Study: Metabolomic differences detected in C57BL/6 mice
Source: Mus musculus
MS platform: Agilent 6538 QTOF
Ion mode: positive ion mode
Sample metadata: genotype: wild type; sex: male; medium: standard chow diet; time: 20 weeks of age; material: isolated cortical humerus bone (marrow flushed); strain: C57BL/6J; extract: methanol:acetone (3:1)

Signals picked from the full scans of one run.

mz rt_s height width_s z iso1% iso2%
503.813 170 3.0e4 16 2 50 -
522.801 170 3.0e4 26 1 9 -
519.823 170 1.7e4 20 - - -
1037.586 170 1.1e4 19 1 54 27
495.827 172 4.9e4 19 2 59 -
291.062 172 2.2e4 19 1 15 -
159.025 172 1.5e4 16 - - -
403.101 172 1.1e4 26 1 20 23
307.041 172 9.9e3 16 - - -
506.290 173 2.0e5 20 2 52 -
498.301 173 1.9e5 22 2 54 -
989.592 173 3.4e4 20 1 49 -
973.618 173 2.7e4 11 1 55 18
472.104 173 1.5e4 22 - - -
134.093 173 1.4e4 119 - - -
415.250 173 1.3e4 14 1 23 -
437.227 175 5.9e5 14 1 20 4
460.307 175 1.6e4 12 1 32 -
112.046 175 1.4e4 16 - - -
525.827 176 2.0e4 22 - - -
266.068 177 1.2e4 15 - - -
152.115 179 1.9e4 38 - - -
123.939 179 1.8e4 48 - - -
559.312 180 4.4e4 22 - - -
551.322 180 4.3e4 12 - - -
124.082 181 1.2e6 29 1 8 -
138.097 181 1.4e5 45 1 9 -
560.308 181 1.8e4 23 2 44 -
166.128 181 1.3e4 44 - - -
508.774 181 9.2e3 10 - - -
570.853 181 9.2e3 19 2 57 -
552.302 183 4.2e4 20 2 54 -
544.313 183 3.6e4 19 2 58 -
530.295 183 1.8e4 7 - - -
526.330 184 1.1e4 14 - - -
476.299 185 3.4e4 12 1 25 7
385.171 185 2.5e4 10 1 26 -
456.131 185 2.3e4 22 1 27 -
373.118 185 2.1e4 25 1 20 -
504.328 185 1.9e4 14 1 28 -
401.148 185 1.1e4 11 - - -
442.120 185 8.9e3 22 - - -
520.315 187 2.3e5 18 2 53 -
528.302 187 2.1e5 19 2 54 -
371.159 187 1.3e5 11 1 23 -
387.133 187 5.5e4 25 1 23 14
357.143 187 5.0e4 20 1 23 -
536.286 187 4.9e4 20 2 58 -
517.835 187 4.7e4 20 2 50 -
439.141 187 2.5e4 12 1 18 -
1033.613 187 2.2e4 19 1 55 31
373.111 187 2.1e4 18 - - -
1017.642 187 1.9e4 18 1 60 21
363.155 187 1.6e4 22 1 21 -
455.121 187 1.4e4 12 - - -
507.128 187 9.6e3 18 1 23 -
481.253 188 5.0e5 12 1 21 4
497.230 188 3.3e5 12 1 22 10
343.126 188 2.4e4 20 1 23 -
531.849 188 9.7e3 18 2 57 -
359.098 190 1.1e4 20 1 21 17
539.852 191 3.4e4 18 2 56 -
252.987 192 1.0e4 12 - - -
581.321 194 4.1e4 18 2 65 -
573.332 194 3.2e4 19 2 55 -
530.287 194 3.0e4 12 1 25 -
589.305 195 2.1e4 10 2 63 -
595.850 198 1.1e4 19 - - -
407.182 199 3.0e4 18 1 19 -
520.323 199 2.0e4 11 - - -
550.318 200 2.5e5 16 2 60 -
542.327 200 1.8e5 16 2 57 -
558.301 200 1.2e5 15 2 57 -
547.840 200 2.2e4 10 - - -
1077.642 200 1.4e4 16 1 51 26
560.300 200 1.4e4 12 - - -
423.154 200 1.3e4 16 1 21 -
543.835 200 1.0e4 18 - - -
553.864 200 9.7e3 16 - - -
541.251 202 3.0e5 12 - - -
525.277 202 2.8e5 12 1 25 6
548.353 202 2.2e4 10 1 26 -
593.263 202 1.1e4 11 1 27 -
553.300 203 9.5e3 19 - - -
560.292 205 1.7e4 5 2 57 -
562.360 205 1.2e4 7 2 39 -
603.335 206 3.0e4 18 2 66 -
561.865 206 1.8e4 15 1 25 -
226.948 207 3.0e4 33 - - -
611.323 207 2.2e4 16 2 68 -
595.349 207 1.9e4 18 - - -
453.157 211 1.2e4 38 1 31 -
158.959 211 1.0e4 33 - - -
242.922 213 2.7e4 29 - - -
451.205 213 2.1e4 19 1 24 -
625.854 213 1.2e4 14 - - -
572.325 214 2.1e5 16 2 59 -
580.315 214 1.5e5 15 2 57 -
564.341 214 1.2e5 16 2 59 -
569.848 214 2.1e4 16 - - -
467.182 214 1.8e4 18 1 25 -
606.320 214 1.4e4 15 2 71 -
562.368 214 1.1e4 10 - - -
1121.664 214 9.2e3 15 1 63 39
581.312 215 5.3e4 8 2 46 -
106.948 215 1.0e4 30 - - -
585.277 217 2.5e5 11 - - -
569.309 217 1.8e5 11 1 25 6
574.315 217 3.8e4 16 2 66 -
587.281 217 3.3e4 10 - - -
566.325 217 2.4e4 18 2 65 -
582.302 217 2.1e4 12 2 67 -
637.295 217 1.1e4 10 1 38 -
617.366 217 9.0e3 12 - - -
365.100 218 8.4e4 11 1 13 4
381.073 218 3.0e4 11 1 16 7
592.383 218 1.5e4 8 1 27 -
583.873 220 1.3e4 15 2 53 -
591.866 220 1.1e4 14 - - -
602.328 221 1.1e5 15 2 56 -
625.350 221 2.0e4 16 2 78 -
633.333 221 1.7e4 16 2 71 -
617.357 221 1.0e4 16 - - -
596.826 222 1.4e4 22 - - -
495.231 222 1.4e4 11 1 24 -
511.209 222 1.3e4 10 1 23 -
216.918 224 1.5e4 25 - - -
137.110 224 1.4e4 45 - - -
628.336 224 1.0e4 12 2 79 -
232.891 225 1.7e4 22 - - -
586.354 226 8.3e4 12 2 58 -
586.851 226 4.6e4 18 2 43 -
594.340 228 1.6e5 15 2 60 -
588.343 228 1.9e4 14 2 61 -
596.325 229 2.8e4 19 1 31 -
604.318 229 1.9e4 16 2 56 -
114.891 230 3.5e4 18 - - -
272.178 230 1.9e4 8 1 15 -
629.305 232 1.6e5 11 1 29 13
613.328 232 9.6e4 11 1 30 9
250.196 232 6.9e4 10 1 14 -
112.895 232 6.8e4 12 - - -
655.349 233 1.2e4 15 2 72 -
647.361 234 1.4e4 15 2 60 -
248.866 236 1.1e4 22 - - -
617.858 237 1.4e4 14 - - -
605.883 237 1.0e4 25 - - -
616.355 240 1.1e5 14 2 71 -
626.333 240 2.7e4 12 2 57 -
618.343 240 2.5e4 14 2 64 -
610.352 240 9.6e3 15 2 59 -
624.341 241 1.4e5 12 2 54 -
608.369 241 4.2e4 14 2 61 -
150.123 241 2.6e4 128 - - -
613.880 241 1.8e4 10 2 57 -
316.206 241 1.8e4 11 1 21 -
176.035 241 1.5e4 11 - - -
332.179 241 1.2e4 12 1 16 -
627.892 241 1.2e4 12 - - -
650.346 241 9.2e3 14 2 70 -
605.892 243 9.4e3 11 2 67 -
136.110 244 7.4e4 102 - - -
148.110 244 1.5e4 128 - - -
102.127 247 1.8e5 74 - - -
673.330 247 1.3e5 10 1 31 15
185.958 247 5.5e4 14 1 4 12
169.983 247 5.4e4 12 - - -
201.928 247 4.5e4 15 1 5 22
657.354 247 4.4e4 12 1 36 10
340.176 247 1.2e4 11 2 31 -
677.361 247 1.0e4 14 2 75 -
337.902 247 8.8e3 15 - - -
321.928 248 1.2e4 14 - - -
680.433 248 1.1e4 10 1 39 -
652.406 248 9.6e3 7 - - -
282.043 249 9.4e3 33 - - -
112.046 251 1.5e4 35 - - -
103.127 251 1.5e4 68 - - -
121.086 251 1.3e4 69 - - -
630.885 251 1.1e4 15 2 49 -
122.095 252 3.6e5 97 - - -
648.343 252 2.4e4 10 1 37 -
640.354 252 1.6e4 11 2 66 -
122.923 254 3.3e4 27 - - -
167.152 254 2.0e4 42 - - -
649.903 254 1.8e4 12 2 65 -
258.896 254 1.8e4 26 - - -
120.097 254 1.5e4 11 - - -
274.870 254 1.0e4 12 - - -
646.352 255 1.2e5 12 2 68 -
638.367 255 7.0e4 12 2 63 -
635.891 255 2.7e4 11 2 62 -
630.378 255 1.9e4 12 1 28 27
627.901 255 1.2e4 12 2 59 -
104.104 256 2.7e6 34 1 5 -
206.170 256 1.1e5 7 1 12 -
162.123 256 1.4e4 125 - - -
272.178 256 9.8e3 7 - - -
250.196 258 1.7e5 7 1 14 -
100.109 258 1.1e5 42 1 7 -
294.221 258 8.1e4 7 1 15 -
192.010 258 5.8e4 7 1 5 -
176.035 258 3.8e4 8 - - -
222.164 258 3.4e4 7 - - -
207.982 258 2.7e4 8 - - -
316.206 258 2.5e4 8 1 16 -
160.127 258 1.5e4 8 - - -
139.121 258 1.1e4 40 1 15 -
132.075 259 1.5e5 7 1 7 -
288.174 259 8.0e4 8 - - -
266.193 259 7.9e4 7 - - -
348.169 259 6.9e4 8 1 18 10
304.147 259 4.2e4 7 1 18 10
338.247 259 2.5e4 8 1 19 -
188.065 259 1.7e4 7 - - -
267.193 259 1.0e4 8 - - -
244.148 259 1.0e4 8 - - -
332.198 260 8.8e4 11 1 17 4
310.218 260 6.5e4 10 1 16 -
176.159 260 2.9e4 8 1 12 5
717.353 262 8.6e4 10 1 35 17
392.199 262 4.6e4 12 1 20 12
205.153 262 1.4e4 12 - - -
701.385 263 3.6e4 8 1 35 11
354.244 263 3.0e4 12 1 21 -
362.189 263 2.3e4 11 1 10 -
670.356 263 1.7e4 10 2 51 -
436.224 263 1.7e4 11 1 24 -
696.429 263 1.1e4 8 1 45 -
662.867 263 9.8e3 11 2 53 -
242.012 264 8.9e3 8 - - -
668.367 266 5.7e4 11 2 67 -
376.221 266 2.6e4 15 1 24 -
148.000 266 1.4e4 15 - - -
166.083 266 1.3e4 18 - - -
671.914 266 1.1e4 10 2 81 -
316.974 266 1.1e4 14 - - -
332.953 266 1.1e4 15 - - -
660.380 267 7.4e4 10 2 70 -
169.983 267 7.1e4 25 - - -
652.397 267 3.9e4 10 2 71 -
657.898 267 2.7e4 11 2 73 -
126.019 267 2.4e4 19 - - -
649.912 267 2.2e4 10 2 81 -
420.247 267 1.3e4 20 1 22 -
653.392 267 1.1e4 11 2 46 -
663.933 269 1.0e4 11 2 67 -
316.980 269 9.8e3 10 - - -
192.121 270 1.1e4 8 - - -
154.056 271 2.3e4 7 - - -
453.157 273 9.2e3 23 - - -
120.078 274 1.7e5 19 1 11 -
684.376 274 1.0e4 8 1 35 -
119.048 274 1.0e4 20 - - -
103.053 275 2.9e4 19 - - -
165.050 275 1.9e4 19 - - -
676.393 275 1.1e4 10 2 84 -
210.043 275 1.0e4 22 - - -
182.075 275 9.3e3 18 1 15 -
745.408 277 4.6e4 10 1 36 9
761.378 277 2.3e4 10 1 40 18
387.277 277 2.2e4 11 1 21 -
690.376 277 1.1e4 11 2 83 -
384.196 278 6.4e4 8 2 38 -
392.186 278 1.5e4 8 2 36 -
674.405 279 6.3e4 8 2 64 -
682.394 279 4.7e4 10 2 73 -
671.923 279 2.4e4 10 2 65 -
365.293 279 2.2e4 7 1 24 -
398.270 279 1.3e4 8 1 24 -
112.891 279 1.1e4 26 - - -
685.942 279 1.1e4 10 2 64 -
128.140 281 9.8e3 20 - - -
485.351 282 2.1e4 10 1 29 -
442.295 284 1.2e4 7 1 20 -
137.106 286 1.2e4 82 - - -
748.516 286 9.9e3 10 1 49 -
698.404 286 9.4e3 8 2 82 -
792.543 288 2.2e4 8 1 46 18
790.527 288 1.3e4 5 - - -
214.003 288 1.2e4 30 - - -
788.514 288 1.2e4 7 - - -
814.527 288 9.2e3 11 1 54 23
764.510 289 2.2e4 8 1 45 -
704.409 290 2.2e4 8 2 81 -
406.214 292 5.7e4 8 2 43 -
696.420 292 4.3e4 8 2 79 -
693.944 292 1.5e4 10 2 74 -
166.128 292 1.2e4 82 - - -
789.433 293 2.9e4 10 1 41 -
414.195 293 1.2e4 11 2 41 -
805.411 293 1.2e4 8 1 40 -
138.097 294 1.2e5 97 1 9 -
164.024 294 1.8e4 15 - - -
152.115 294 1.5e4 94 - - -
124.082 296 1.6e6 98 1 7 -
139.104 301 1.1e4 53 - - -
726.417 304 1.5e4 10 2 70 -
715.957 304 9.0e3 8 2 111 -
718.434 305 2.5e4 10 2 78 -
715.948 305 1.1e4 12 2 92 -
833.464 307 2.1e4 8 1 40 12
436.209 307 1.0e4 7 2 39 -
428.227 308 4.1e4 11 2 40 -
116.069 311 2.3e4 12 1 10 -
160.031 311 2.2e4 10 - - -
740.441 316 1.8e4 8 2 77 -
343.287 316 1.0e4 10 1 24 -
748.431 316 9.3e3 8 2 73 -
450.237 322 4.1e4 8 2 42 -
877.485 322 1.3e4 8 1 42 18
158.114 322 1.1e4 11 - - -
458.228 322 9.3e3 5 2 43 -
144.099 327 2.4e4 11 1 10 -
191.038 328 2.1e4 23 1 9 -
762.453 328 1.2e4 8 2 84 -
118.082 334 2.0e5 11 1 6 -
140.066 334 1.9e4 11 - - -
438.289 335 1.6e4 10 1 22 -
472.247 337 4.2e4 8 2 43 -
526.282 338 5.4e4 12 1 33 12
502.284 338 1.5e4 12 1 31 -
548.264 339 1.3e4 12 1 34 -
784.467 341 8.9e3 8 2 70 -
480.300 342 1.2e4 11 1 34 -
482.314 343 3.0e4 12 1 30 -
504.297 343 9.3e3 14 1 30 -
454.283 346 1.5e4 12 1 24 -
494.264 350 4.6e4 8 2 43 -
878.557 353 1.5e4 8 1 66 -
139.100 353 9.5e3 27 - - -
856.574 358 1.8e4 8 1 56 27
852.538 358 1.6e4 8 1 55 -
854.557 358 1.3e4 10 1 55 -
830.555 360 8.6e4 8 1 48 -
834.589 360 7.1e4 7 1 49 21
832.571 360 4.9e4 8 1 48 -
806.556 361 4.2e5 8 1 51 24
828.542 361 1.0e5 8 1 47 -
810.591 361 4.1e4 8 1 45 17
385.158 361 9.6e3 11 - - -
886.502 361 9.4e3 8 1 61 61
782.559 363 1.6e5 8 1 44 -
804.542 363 5.2e4 8 1 52 -
478.320 363 3.4e4 14 1 25 -
792.582 363 1.5e4 10 1 43 90
559.995 363 9.3e3 8 3 100 -
516.277 364 5.8e4 8 2 51 -
768.573 364 2.0e4 12 - - -
524.265 364 9.3e3 8 2 33 -
784.574 365 5.4e4 8 1 46 -
786.592 365 3.7e4 7 1 45 21
768.583 365 2.0e4 8 1 54 64
758.560 368 1.6e5 8 1 44 -
760.572 368 7.6e4 8 1 41 13
780.536 368 4.4e4 8 1 46 -
756.540 368 1.8e4 10 1 45 -
732.542 369 3.0e4 7 1 43 -
744.582 369 2.4e4 7 1 38 -
746.596 369 1.2e4 7 1 43 -
734.557 371 1.5e4 7 1 39 -
754.523 371 9.0e3 11 - - -
538.285 378 4.5e4 10 1 16 -
538.794 378 2.4e4 7 - - -
135.923 378 1.3e4 97 - - -
535.811 378 9.4e3 8 2 49 -
100.953 382 5.7e4 129 - - -
120.907 382 9.0e3 119 - - -
124.963 383 2.7e4 120 - - -
137.962 383 9.0e3 163 - - -
101.962 386 9.2e3 57 - - -
560.300 390 3.6e4 7 2 57 -
133.928 390 2.1e4 89 - - -
126.961 390 1.5e4 131 - - -
107.965 390 1.1e4 53 - - -
133.924 401 1.8e4 53 1 6 -
102.951 401 9.0e3 124 - - -
131.927 402 2.9e4 93 - - -
703.560 402 9.4e3 8 1 54 15
582.311 403 2.8e4 10 2 53 -
703.569 403 9.8e3 11 1 52 14
278.074 406 1.2e4 19 1 18 -
111.940 409 1.2e4 133 - - -
118.907 409 1.0e4 112 - - -
568.330 416 1.5e5 11 1 33 -
590.311 416 5.2e4 10 1 35 -
303.643 416 2.3e4 7 1 15 -
570.346 416 2.0e4 11 1 21 14
604.326 416 2.0e4 10 2 66 -
524.361 417 1.3e5 7 1 30 7
546.344 417 4.2e4 7 1 29 -
184.070 417 1.0e4 15 - - -
240.095 417 9.9e3 14 - - -
522.348 418 4.5e4 7 1 32 -
544.330 418 3.3e4 11 1 30 -
281.658 418 2.2e4 7 2 36 -
521.331 420 1.1e4 12 - - -
280.649 420 9.8e3 7 2 24 -
104.104 421 1.3e5 12 1 6 -
520.331 421 4.4e4 8 1 29 -
